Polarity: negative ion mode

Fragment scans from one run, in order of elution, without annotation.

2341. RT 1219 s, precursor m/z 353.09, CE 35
{"mz": [179.01, 191.01, 191.96], "intensity": [4, 100, 8]}

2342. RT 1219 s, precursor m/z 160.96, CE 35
{"mz": [58.87, 83.02, 85.05, 89.05, 98.33, 98.96, 100.93, 112.99, 115.12, 117.06, 125.01, 125.78, 130.94, 131.97, 132.94, 133.87, 143.15, 160.90], "intensity": [4, 6, 4, 10, 4, 6, 2, 14, 5, 10, 50, 3, 13, 9, 3, 5, 9, 100]}

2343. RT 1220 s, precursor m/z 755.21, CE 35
{"mz": [593.09, 594.06, 707.83], "intensity": [100, 23, 4]}

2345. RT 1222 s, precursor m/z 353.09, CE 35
{"mz": [178.94, 190.93, 192.04], "intensity": [4, 100, 7]}

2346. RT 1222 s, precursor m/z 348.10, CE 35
{"mz": [206.98, 208.05, 278.84, 290.80, 303.97, 305.01], "intensity": [100, 5, 3, 27, 92, 6]}

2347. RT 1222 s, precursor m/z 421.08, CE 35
{"mz": [375.00, 376.06], "intensity": [100, 15]}

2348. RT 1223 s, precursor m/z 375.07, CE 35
{"mz": [134.92, 136.07, 157.02, 160.95, 178.98, 180.00, 191.06, 200.96, 202.03, 306.64, 307.76, 328.90, 329.95, 330.91, 356.95, 357.90], "intensity": [36, 6, 4, 19, 100, 6, 16, 96, 5, 6, 3, 6, 3, 11, 9, 5]}

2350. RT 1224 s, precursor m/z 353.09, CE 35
{"mz": [178.96, 190.96, 191.98], "intensity": [4, 100, 6]}

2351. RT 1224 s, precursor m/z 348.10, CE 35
{"mz": [206.94, 208.10, 290.90, 304.05, 305.04], "intensity": [100, 3, 27, 93, 5]}

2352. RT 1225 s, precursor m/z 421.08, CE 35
{"mz": [374.96, 375.97], "intensity": [100, 12]}

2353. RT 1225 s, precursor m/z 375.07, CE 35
{"mz": [134.07, 135.09, 161.09, 172.97, 178.96, 179.99, 191.10, 200.93, 201.94, 328.64, 330.85, 356.97, 358.09], "intensity": [3, 26, 18, 3, 100, 6, 19, 72, 8, 3, 8, 9, 4]}

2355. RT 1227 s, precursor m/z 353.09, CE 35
{"mz": [179.05, 191.00, 191.98], "intensity": [4, 100, 8]}

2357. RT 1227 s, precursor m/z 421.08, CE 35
{"mz": [375.00, 375.99], "intensity": [100, 11]}

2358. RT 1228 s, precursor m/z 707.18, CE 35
{"mz": [352.94, 353.99, 485.04], "intensity": [100, 8, 3]}

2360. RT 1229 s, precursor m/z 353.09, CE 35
{"mz": [179.06, 190.96, 192.08], "intensity": [4, 100, 7]}

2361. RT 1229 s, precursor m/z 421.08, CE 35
{"mz": [374.95, 376.00], "intensity": [100, 10]}

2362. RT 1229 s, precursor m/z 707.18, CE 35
{"mz": [353.01, 354.01], "intensity": [100, 6]}

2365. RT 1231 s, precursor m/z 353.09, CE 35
{"mz": [179.08, 191.03, 192.10], "intensity": [4, 100, 7]}

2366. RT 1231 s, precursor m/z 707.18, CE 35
{"mz": [352.98, 354.06], "intensity": [100, 3]}

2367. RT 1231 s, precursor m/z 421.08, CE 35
{"mz": [375.03, 376.00], "intensity": [100, 11]}

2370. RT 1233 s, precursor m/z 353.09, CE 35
{"mz": [179.09, 190.98, 192.08], "intensity": [4, 100, 7]}

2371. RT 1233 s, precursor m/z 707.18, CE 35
{"mz": [352.96, 354.02], "intensity": [100, 4]}

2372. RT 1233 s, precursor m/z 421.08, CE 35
{"mz": [374.99, 376.00], "intensity": [100, 10]}

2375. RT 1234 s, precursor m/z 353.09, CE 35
{"mz": [179.05, 190.97, 191.99], "intensity": [4, 100, 7]}

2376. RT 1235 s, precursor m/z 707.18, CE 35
{"mz": [352.96], "intensity": [100]}

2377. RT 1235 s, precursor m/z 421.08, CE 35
{"mz": [375.00, 375.99], "intensity": [100, 11]}

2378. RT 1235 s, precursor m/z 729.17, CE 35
{"mz": [375.01, 376.06, 566.94, 568.08], "intensity": [100, 14, 23, 5]}

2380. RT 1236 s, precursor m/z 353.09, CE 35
{"mz": [178.97, 190.92, 191.91], "intensity": [4, 100, 8]}

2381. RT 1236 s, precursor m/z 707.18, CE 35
{"mz": [352.94], "intensity": [100]}

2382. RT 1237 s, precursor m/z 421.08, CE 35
{"mz": [375.05, 376.06], "intensity": [100, 11]}

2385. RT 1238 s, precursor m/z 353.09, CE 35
{"mz": [178.96, 191.00, 191.97], "intensity": [3, 100, 7]}

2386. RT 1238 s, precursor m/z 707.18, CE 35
{"mz": [352.96, 353.97], "intensity": [100, 6]}

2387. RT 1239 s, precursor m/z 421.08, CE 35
{"mz": [375.00, 375.99], "intensity": [100, 7]}

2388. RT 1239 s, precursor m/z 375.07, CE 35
{"mz": [134.97, 156.98, 160.95, 179.00, 180.02, 190.99, 200.90, 202.06, 330.93, 357.03], "intensity": [33, 4, 20, 100, 9, 22, 80, 7, 6, 6]}

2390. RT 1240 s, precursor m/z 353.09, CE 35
{"mz": [178.97, 191.01, 191.98], "intensity": [4, 100, 7]}

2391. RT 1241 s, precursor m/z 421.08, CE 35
{"mz": [374.99, 375.98], "intensity": [100, 8]}

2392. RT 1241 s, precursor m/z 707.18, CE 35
{"mz": [352.93, 353.98], "intensity": [100, 8]}

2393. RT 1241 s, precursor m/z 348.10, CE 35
{"mz": [206.96, 208.08, 278.92, 290.94, 304.03, 305.08], "intensity": [92, 4, 3, 23, 100, 5]}

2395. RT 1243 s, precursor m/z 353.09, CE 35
{"mz": [178.97, 190.98, 191.95], "intensity": [4, 100, 7]}

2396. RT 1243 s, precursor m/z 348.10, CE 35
{"mz": [206.98, 208.09, 290.88, 304.01, 305.12], "intensity": [96, 4, 28, 100, 5]}

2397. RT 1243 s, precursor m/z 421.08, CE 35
{"mz": [375.03, 375.99], "intensity": [100, 14]}

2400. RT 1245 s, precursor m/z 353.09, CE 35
{"mz": [178.98, 191.03, 191.97], "intensity": [4, 100, 7]}

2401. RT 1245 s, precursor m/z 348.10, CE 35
{"mz": [206.96, 207.98, 278.90, 290.85, 304.05, 305.12], "intensity": [97, 4, 3, 28, 100, 5]}

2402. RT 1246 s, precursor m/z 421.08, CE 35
{"mz": [352.85, 375.03, 376.00], "intensity": [5, 100, 12]}

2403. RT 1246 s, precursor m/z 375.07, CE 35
{"mz": [133.86, 135.01, 154.97, 161.02, 179.03, 180.10, 190.95, 201.03, 201.90, 243.95, 269.32, 306.94, 307.89, 316.87, 328.89, 329.72, 330.96, 357.11], "intensity": [9, 25, 5, 17, 100, 5, 11, 88, 4, 3, 4, 6, 4, 4, 13, 7, 11, 7]}

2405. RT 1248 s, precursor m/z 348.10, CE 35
{"mz": [206.96, 208.03, 278.86, 290.78, 304.01, 305.06], "intensity": [98, 4, 3, 30, 100, 6]}

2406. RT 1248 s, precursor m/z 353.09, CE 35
{"mz": [178.99, 190.98, 191.98], "intensity": [4, 100, 8]}

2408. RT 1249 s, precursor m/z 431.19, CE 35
{"mz": [160.93, 178.89, 207.06, 224.87, 294.93, 304.17, 346.84, 347.93, 351.02, 363.06, 363.98, 365.03, 372.97, 374.86, 385.03, 386.02, 386.94, 412.89], "intensity": [5, 81, 6, 30, 6, 6, 4, 50, 4, 20, 8, 10, 6, 7, 100, 22, 7, 8]}

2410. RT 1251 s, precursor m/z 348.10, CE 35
{"mz": [207.00, 208.09, 290.86, 303.99, 304.98], "intensity": [98, 4, 27, 100, 6]}

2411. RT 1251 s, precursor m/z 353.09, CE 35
{"mz": [179.16, 190.96, 192.09, 249.03, 294.92], "intensity": [4, 100, 7, 5, 4]}

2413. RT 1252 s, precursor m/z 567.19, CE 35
{"mz": [304.11, 347.86, 359.13, 498.82, 520.59, 521.63], "intensity": [4, 16, 6, 3, 100, 6]}

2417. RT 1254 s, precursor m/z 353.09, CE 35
{"mz": [179.12, 191.02, 192.07, 249.05, 294.93], "intensity": [4, 100, 8, 8, 6]}

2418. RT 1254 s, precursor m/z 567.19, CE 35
{"mz": [206.89, 347.99, 359.10, 520.62], "intensity": [3, 15, 8, 100]}

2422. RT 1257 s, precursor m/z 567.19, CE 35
{"mz": [207.02, 304.06, 347.94, 359.03, 498.79, 520.15, 520.81, 521.75], "intensity": [7, 5, 23, 12, 3, 34, 100, 6]}

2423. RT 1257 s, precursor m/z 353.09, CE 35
{"mz": [178.96, 190.96, 192.07, 249.04, 294.96], "intensity": [4, 100, 6, 6, 8]}

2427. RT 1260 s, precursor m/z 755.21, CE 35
{"mz": [593.06, 594.07], "intensity": [100, 20]}

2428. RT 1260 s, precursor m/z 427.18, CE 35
{"mz": [381.04, 382.19], "intensity": [100, 16]}

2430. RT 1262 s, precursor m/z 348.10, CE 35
{"mz": [206.98, 208.02, 290.92, 304.05, 305.07], "intensity": [95, 4, 26, 100, 7]}

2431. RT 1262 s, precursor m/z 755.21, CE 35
{"mz": [593.08, 594.14], "intensity": [100, 22]}

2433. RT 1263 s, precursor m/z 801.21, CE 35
{"mz": [342.00, 425.23, 444.80, 485.04, 545.00, 546.26, 577.11, 637.10, 664.03, 711.72, 714.68, 733.23, 753.12, 754.83, 755.76, 766.30, 777.41, 782.20], "intensity": [14, 15, 15, 18, 100, 18, 50, 37, 14, 14, 29, 13, 27, 55, 36, 16, 26, 14]}

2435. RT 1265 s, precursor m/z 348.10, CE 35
{"mz": [206.97, 208.07, 290.93, 304.00, 305.05], "intensity": [100, 3, 28, 97, 5]}

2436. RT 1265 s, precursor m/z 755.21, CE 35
{"mz": [593.05, 594.13], "intensity": [100, 22]}

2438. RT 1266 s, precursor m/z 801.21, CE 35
{"mz": [452.23, 545.71, 559.44, 577.06, 593.23, 639.45, 657.86, 711.06, 715.07, 753.08, 753.96, 754.87, 755.52, 756.30, 758.40, 776.21, 781.40, 783.08], "intensity": [24, 32, 23, 100, 16, 20, 25, 18, 27, 50, 20, 44, 33, 31, 18, 31, 18, 20]}

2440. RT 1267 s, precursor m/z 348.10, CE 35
{"mz": [206.98, 208.10, 278.82, 290.83, 304.01, 305.07], "intensity": [100, 3, 3, 28, 98, 6]}

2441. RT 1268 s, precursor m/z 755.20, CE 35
{"mz": [593.04, 594.00], "intensity": [100, 25]}

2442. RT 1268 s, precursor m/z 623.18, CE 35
{"mz": [545.20, 576.40, 577.03, 578.06], "intensity": [8, 13, 100, 5]}

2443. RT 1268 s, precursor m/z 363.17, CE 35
{"mz": [183.04, 201.04, 319.72, 327.26, 345.09, 346.10], "intensity": [5, 26, 3, 10, 100, 16]}

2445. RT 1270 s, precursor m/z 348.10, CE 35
{"mz": [206.94, 207.97, 278.94, 290.86, 304.00, 305.04], "intensity": [100, 3, 3, 27, 99, 6]}

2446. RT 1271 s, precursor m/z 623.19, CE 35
{"mz": [545.13, 577.06, 578.11], "intensity": [13, 100, 4]}

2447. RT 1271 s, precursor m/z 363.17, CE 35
{"mz": [183.04, 201.04, 316.91, 319.82, 320.88, 327.10, 345.13, 346.25], "intensity": [7, 28, 3, 4, 3, 7, 100, 23]}

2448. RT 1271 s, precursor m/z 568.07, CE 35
{"mz": [207.00, 304.07, 347.87, 348.93, 484.19, 520.71, 521.61, 522.78], "intensity": [20, 15, 100, 4, 5, 15, 12, 4]}

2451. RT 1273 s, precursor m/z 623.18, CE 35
{"mz": [545.09, 577.01, 578.02], "intensity": [10, 100, 5]}

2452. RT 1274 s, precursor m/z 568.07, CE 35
{"mz": [207.11, 304.11, 323.09, 347.88, 348.95, 430.51, 499.66, 501.13, 520.00, 520.89, 521.80, 524.00, 549.27], "intensity": [25, 18, 3, 100, 4, 4, 3, 4, 11, 17, 23, 3, 6]}

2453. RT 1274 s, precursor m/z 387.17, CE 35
{"mz": [163.03, 164.08, 205.91, 206.94, 208.08, 223.04, 223.99, 225.22, 247.91, 317.96, 318.91, 339.91, 341.04, 341.82, 344.05, 347.93, 349.83, 369.02], "intensity": [67, 7, 7, 100, 15, 6, 10, 8, 12, 10, 10, 12, 27, 8, 18, 39, 7, 17]}
